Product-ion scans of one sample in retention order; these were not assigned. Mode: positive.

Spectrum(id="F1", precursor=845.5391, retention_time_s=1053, mz=np.array([198.081, 301.069, 305.157, 468.823, 483.153, 530.050, 589.536, 675.481, 676.509, 696.247, 705.840, 706.435, 707.456, 765.470]), relInt=np.array([749, 596, 708, 638, 610, 569, 610, 694, 943, 666, 596, 999, 680, 583]))

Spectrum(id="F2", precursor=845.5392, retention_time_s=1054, mz=np.array([362.935, 395.258, 504.330, 588.537, 658.604, 675.498, 676.490, 700.364, 706.428, 706.494, 707.443, 707.962, 842.334, 843.194]), relInt=np.array([460, 450, 539, 500, 559, 570, 470, 450, 999, 619, 460, 470, 529, 500]))

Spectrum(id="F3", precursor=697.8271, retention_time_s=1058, mz=np.array([119.087, 284.196, 285.182, 311.295, 312.295, 395.262, 409.241, 427.252, 428.249, 457.260, 552.434, 667.459, 668.469, 695.390]), relInt=np.array([339, 514, 497, 999, 401, 457, 565, 971, 452, 576, 474, 875, 909, 717]))

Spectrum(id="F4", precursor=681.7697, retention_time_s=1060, mz=np.array([120.979, 121.100, 155.135, 164.008, 401.226, 419.218, 521.460, 522.460, 543.434, 544.435, 677.495, 678.500, 679.418, 679.494]), relInt=np.array([68, 97, 67, 138, 72, 118, 165, 92, 74, 90, 101, 214, 999, 80]))

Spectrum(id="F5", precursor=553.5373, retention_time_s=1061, mz=np.array([123.081, 149.020, 382.248, 386.184, 407.279, 419.178, 420.180, 448.122, 477.223, 482.112, 496.421, 527.990, 551.375, 551.452]), relInt=np.array([506, 571, 506, 571, 506, 999, 467, 532, 753, 480, 506, 480, 532, 597]))

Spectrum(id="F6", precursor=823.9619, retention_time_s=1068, mz=np.array([94.090, 161.111, 394.208, 413.298, 443.314, 483.308, 498.371, 523.461, 623.504, 666.000, 667.439, 687.450, 735.999, 819.581]), relInt=np.array([771, 824, 666, 876, 771, 824, 859, 701, 701, 771, 894, 999, 736, 684]))

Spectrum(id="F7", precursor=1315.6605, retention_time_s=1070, mz=np.array([234.901, 268.982, 297.247, 421.261, 521.457, 522.460, 523.467, 661.488, 662.477, 663.473, 664.487, 675.496, 676.491, 698.459]), relInt=np.array([66, 79, 62, 62, 999, 376, 99, 88, 613, 305, 100, 78, 69, 59]))

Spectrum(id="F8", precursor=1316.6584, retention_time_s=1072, mz=np.array([297.244, 368.305, 440.269, 517.243, 520.266, 521.456, 522.458, 523.462, 541.158, 617.185, 662.475, 663.483, 665.472, 1015.641]), relInt=np.array([85, 96, 86, 79, 83, 999, 497, 108, 79, 79, 505, 279, 100, 76]))

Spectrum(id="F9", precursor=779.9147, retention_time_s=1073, mz=np.array([95.049, 173.077, 239.938, 388.245, 412.364, 450.110, 491.443, 536.470, 667.443, 693.006, 697.461, 732.401, 733.404, 777.455]), relInt=np.array([494, 632, 517, 506, 528, 735, 597, 528, 517, 506, 999, 678, 655, 643]))

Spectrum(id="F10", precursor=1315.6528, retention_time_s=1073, mz=np.array([136.114, 299.264, 420.260, 521.458, 522.456, 523.456, 575.529, 661.485, 662.479, 663.483, 664.484, 675.483, 676.486, 789.460]), relInt=np.array([86, 69, 69, 999, 281, 67, 73, 62, 345, 183, 73, 123, 79, 63]))

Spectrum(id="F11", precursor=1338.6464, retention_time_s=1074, mz=np.array([521.450, 547.470, 547.515, 548.468, 675.492, 676.495, 677.498, 683.474, 684.457, 684.539, 685.463, 687.303, 688.488, 1336.963]), relInt=np.array([90, 279, 110, 105, 999, 634, 112, 94, 118, 83, 94, 101, 168, 100]))

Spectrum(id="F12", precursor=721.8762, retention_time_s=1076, mz=np.array([118.120, 160.093, 173.075, 226.944, 241.018, 447.918, 464.212, 506.802, 523.977, 527.486, 562.671, 576.499, 718.443, 719.465]), relInt=np.array([647, 602, 647, 573, 661, 588, 647, 749, 705, 838, 647, 602, 999, 779]))

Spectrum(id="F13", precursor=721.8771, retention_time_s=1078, mz=np.array([166.010, 253.045, 287.196, 293.142, 301.137, 347.765, 419.372, 485.011, 488.888, 643.800, 685.446, 699.087, 719.152, 719.486]), relInt=np.array([671, 703, 890, 937, 687, 703, 827, 703, 687, 718, 984, 750, 671, 999]))

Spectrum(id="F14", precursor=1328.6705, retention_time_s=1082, mz=np.array([521.446, 533.460, 536.466, 662.468, 674.481, 675.494, 675.586, 676.496, 677.499, 678.501, 697.464]), relInt=np.array([72, 64, 34, 31, 66, 999, 47, 634, 194, 40, 41]))

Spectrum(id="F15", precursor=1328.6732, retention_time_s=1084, mz=np.array([521.464, 522.459, 533.461, 592.539, 674.474, 675.492, 676.496, 677.503, 678.491, 697.461]), relInt=np.array([34, 32, 63, 44, 59, 999, 569, 114, 31, 33]))

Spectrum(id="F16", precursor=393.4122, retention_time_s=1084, mz=np.array([133.146, 166.128, 265.710, 317.291, 331.188, 349.229, 373.018, 375.250, 384.340, 391.181, 391.288]), relInt=np.array([799, 520, 560, 999, 666, 573, 506, 506, 613, 466, 652]))

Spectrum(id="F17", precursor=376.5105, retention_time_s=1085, mz=np.array([123.116, 200.015, 204.085, 228.005, 235.115, 238.102, 281.163, 299.100, 346.728, 355.711, 356.222, 356.710, 366.209]), relInt=np.array([453, 476, 627, 418, 615, 441, 488, 407, 592, 999, 441, 465, 476]))

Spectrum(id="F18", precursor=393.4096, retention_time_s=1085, mz=np.array([149.022, 198.150, 207.934, 208.061, 235.203, 236.153, 271.164, 295.197, 303.230, 322.258, 334.383, 354.185, 370.823, 391.269]), relInt=np.array([732, 642, 660, 678, 964, 714, 928, 999, 803, 820, 714, 624, 624, 589]))

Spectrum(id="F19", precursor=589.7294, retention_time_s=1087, mz=np.array([123.120, 173.078, 217.110, 261.130, 429.313, 435.267, 441.253, 482.308, 496.770, 499.857, 586.375, 586.428, 587.405, 587.545]), relInt=np.array([493, 949, 617, 505, 604, 678, 567, 555, 518, 530, 542, 518, 999, 765]))

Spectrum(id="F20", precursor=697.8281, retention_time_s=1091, mz=np.array([164.008, 175.150, 285.188, 311.296, 395.266, 400.214, 407.327, 409.251, 427.253, 458.269, 559.472, 667.462, 668.470, 694.481]), relInt=np.array([248, 291, 638, 999, 291, 287, 248, 300, 669, 300, 482, 925, 300, 256]))

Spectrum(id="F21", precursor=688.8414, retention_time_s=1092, mz=np.array([120.965, 163.147, 214.153, 294.279, 325.273, 335.221, 521.456, 522.458, 547.472, 548.476, 549.477, 550.493, 685.459, 686.465]), relInt=np.array([84, 63, 51, 61, 62, 52, 51, 104, 999, 428, 79, 60, 110, 82]))

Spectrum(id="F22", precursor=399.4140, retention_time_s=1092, mz=np.array([93.066, 123.941, 137.083, 156.138, 225.039, 243.069, 244.087, 251.246, 351.324, 353.333, 368.197, 395.294, 397.290, 397.322]), relInt=np.array([626, 578, 650, 626, 686, 831, 650, 590, 566, 626, 578, 650, 999, 650]))

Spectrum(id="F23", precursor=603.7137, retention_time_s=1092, mz=np.array([173.076, 173.120, 181.053, 189.142, 208.995, 213.007, 215.845, 385.344, 402.203, 480.297, 499.534, 503.389, 558.415, 583.403]), relInt=np.array([999, 629, 605, 555, 481, 444, 506, 641, 469, 481, 456, 506, 530, 493]))

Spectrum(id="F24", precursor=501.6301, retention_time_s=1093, mz=np.array([80.000, 147.076, 246.081, 255.207, 261.131, 294.942, 331.719, 369.974, 386.220, 402.762, 404.806, 441.321, 481.253, 499.358]), relInt=np.array([369, 398, 378, 359, 475, 359, 359, 495, 359, 553, 427, 388, 398, 999]))

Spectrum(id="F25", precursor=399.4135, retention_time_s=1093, mz=np.array([155.048, 159.189, 179.123, 234.092, 241.184, 245.092, 301.170, 307.282, 309.284, 343.934, 382.296, 385.275, 391.356, 397.320]), relInt=np.array([608, 666, 695, 680, 637, 608, 752, 608, 622, 782, 622, 666, 637, 999]))

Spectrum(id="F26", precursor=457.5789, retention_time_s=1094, mz=np.array([133.995, 148.111, 166.088, 190.189, 212.088, 232.979, 274.066, 365.902, 396.363, 438.413, 454.362, 455.274, 455.319, 455.429]), relInt=np.array([282, 288, 307, 264, 282, 245, 313, 257, 251, 319, 337, 674, 999, 294]))

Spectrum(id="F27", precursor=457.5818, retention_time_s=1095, mz=np.array([139.134, 171.004, 221.077, 231.100, 287.067, 342.990, 351.164, 395.211, 396.288, 402.487, 420.717, 436.286, 449.418, 455.315]), relInt=np.array([285, 271, 371, 328, 371, 285, 371, 336, 271, 350, 293, 307, 336, 999]))

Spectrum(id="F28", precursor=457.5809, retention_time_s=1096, mz=np.array([144.078, 173.079, 217.105, 304.855, 306.348, 312.009, 376.213, 385.146, 389.041, 393.201, 409.335, 415.019, 421.681, 455.313]), relInt=np.array([294, 314, 281, 294, 314, 366, 255, 261, 281, 359, 268, 320, 320, 999]))

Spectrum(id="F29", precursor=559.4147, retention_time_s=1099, mz=np.array([68.099, 117.092, 173.084, 273.122, 374.120, 473.091, 492.560, 512.115, 514.387, 537.363, 549.504, 556.357, 557.358, 557.481]), relInt=np.array([674, 557, 856, 648, 713, 674, 713, 623, 648, 584, 557, 661, 999, 597]))

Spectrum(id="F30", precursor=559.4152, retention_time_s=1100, mz=np.array([150.985, 152.040, 168.107, 215.089, 355.067, 358.050, 373.093, 513.383, 541.056, 543.438, 555.874, 556.353, 556.874, 557.398]), relInt=np.array([515, 556, 669, 618, 484, 906, 999, 680, 494, 515, 463, 474, 494, 731]))

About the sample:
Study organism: Microbial and fungal isolates from lichen
Instrument: maXis
Preparation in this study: Agar plugs extracted with 4:1 ethyl acetate-methanol plus 0.1% TFA, sonicated, dried, resuspended in acetonitrile; UHPLC Kinetex C18 with water/acetonitrile formic acid gradient, maXis Q-TOF, ESI positive, data-dependent MS/MS.
Study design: Microbial isolates (bacteria, fungi, cyanobacteria) were cultured from a Peltigera hymenina lichen on different agar media and extracted for LC-MS/MS. The data were co-networked with lichen scrape spectra to assign molecules to producer microbes.
This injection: material: agar culture extract
Title: Lichen isolates
